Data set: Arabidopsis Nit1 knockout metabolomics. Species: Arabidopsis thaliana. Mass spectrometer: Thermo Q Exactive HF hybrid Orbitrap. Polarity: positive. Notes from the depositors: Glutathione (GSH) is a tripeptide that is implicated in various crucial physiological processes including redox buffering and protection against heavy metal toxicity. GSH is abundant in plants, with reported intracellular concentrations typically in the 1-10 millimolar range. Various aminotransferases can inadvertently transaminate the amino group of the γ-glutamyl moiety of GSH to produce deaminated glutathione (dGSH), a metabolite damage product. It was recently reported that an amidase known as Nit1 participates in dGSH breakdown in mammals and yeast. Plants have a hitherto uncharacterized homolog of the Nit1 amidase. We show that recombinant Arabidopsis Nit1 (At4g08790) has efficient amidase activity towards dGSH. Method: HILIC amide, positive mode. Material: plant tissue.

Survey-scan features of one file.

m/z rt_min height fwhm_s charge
540.2446 4.48 4.5e6 5 1
291.2361 4.48 3.3e6 8 1
219.1017 4.48 1.3e6 6 1
144.0657 4.49 2.2e6 2 -
323.2584 4.49 8.5e5 6 1
702.4713 4.49 6.0e5 4 1
74.0965 4.49 9.3e5 77 -
236.0741 4.50 6.1e5 39 -
88.0758 4.51 3.7e6 3 -
130.1591 4.51 3.4e6 11 -
144.0657 4.51 3.3e6 2 1
126.0551 4.51 1.4e6 4 1
214.1020 4.52 7.4e5 15 -
88.0758 4.56 3.6e6 3 -
118.0654 4.56 1.8e6 3 -
166.0725 4.56 9.7e5 6 1
674.4398 4.57 1.4e6 5 1
92.0370 4.57 1.1e6 5 -
538.2289 4.57 7.5e5 4 1
317.0637 4.58 1.6e6 6 1
61.0399 4.58 1.1e6 4 -
296.1344 4.60 2.8e6 5 1
301.0897 4.61 6.2e5 7 -
371.2181 4.63 1.9e6 6 -
156.1133 4.63 1.8e6 27 -
162.0551 4.63 1.4e6 10 1
267.1441 4.63 1.1e6 7 1
284.1707 4.63 9.3e5 7 1
88.0758 4.63 3.8e6 4 -
124.0394 4.63 1.4e6 1 -
672.4242 4.63 1.2e6 6 -
167.0929 4.63 8.5e5 9 -
409.1736 4.63 8.3e5 4 1
393.2000 4.63 8.2e5 4 1
371.3273 4.63 7.3e5 4 1
650.4399 4.63 7.0e5 5 1
738.5074 4.64 5.7e5 3 1
144.9823 4.65 4.5e6 8 -
438.0624 4.65 3.9e6 5 1
289.1261 4.65 3.0e6 3 1
305.1001 4.65 2.1e6 4 -
716.5232 4.65 8.6e5 3 1
422.0884 4.66 3.0e6 4 1
379.0963 4.66 1.3e6 5 1
561.1738 4.66 8.5e5 6 -
233.0593 4.66 8.4e5 4 -
558.1912 4.66 6.7e5 4 -
714.5073 4.67 7.9e5 3 1
230.9905 4.67 3.6e6 3 1
130.1592 4.67 2.6e6 15 -
210.0612 4.67 1.7e6 4 1
325.0897 4.67 1.4e6 3 -
341.0639 4.67 1.4e6 3 1
319.0794 4.67 1.4e6 4 1
148.0605 4.67 1.2e6 4 -
320.1343 4.67 1.1e6 7 -
303.1055 4.67 1.0e6 3 -
409.1476 4.67 6.7e5 3 1
373.1836 4.67 5.5e5 4 -
130.0500 4.68 4.7e6 6 -
156.1133 4.68 2.4e6 32 -
259.0792 4.68 2.1e6 2 1
318.3006 4.68 1.9e6 3 1
543.3146 4.68 1.9e6 3 1
275.0531 4.68 1.7e6 3 1
298.1500 4.68 1.4e6 5 1
526.2630 4.68 1.4e6 3 1
92.0370 4.68 1.2e6 8 -
254.1237 4.68 1.1e6 5 -
559.2884 4.68 1.1e6 4 1
425.1213 4.68 8.2e5 4 1
542.2352 4.68 7.9e5 4 1
316.2850 4.68 7.1e5 3 1
503.3220 4.68 7.1e5 4 1
545.2002 4.68 5.4e5 6 1
88.0758 4.69 3.9e6 3 -
214.1018 4.70 6.3e5 3 -
145.0795 4.71 2.5e6 2 -
114.0664 4.71 1.4e6 5 -
219.1017 4.71 1.1e6 7 -
295.0847 4.71 6.6e5 3 -
540.2445 4.71 3.3e6 7 1
106.0500 4.71 5.9e5 38 -
132.0655 4.71 5.6e5 11 -
118.6491 4.71 5.4e5 3 -
116.0791 4.72 1.3e6 4 -
308.1319 4.72 5.9e5 10 -
408.0517 4.73 1.6e6 6 1
234.1600 4.73 1.6e6 3 -
392.0779 4.73 1.2e6 6 1
304.2061 4.73 1.2e6 4 1
516.1842 4.73 9.0e5 2 -
674.4394 4.73 8.7e5 4 1
116.7373 4.73 6.7e5 2 3
117.4339 4.73 6.7e5 2 -
118.6477 4.73 6.3e5 4 -
115.5534 4.73 6.0e5 4 -
486.1737 4.74 9.8e5 3 -
517.1864 4.74 7.9e5 3 -
104.1027 4.74 5.7e5 3 -
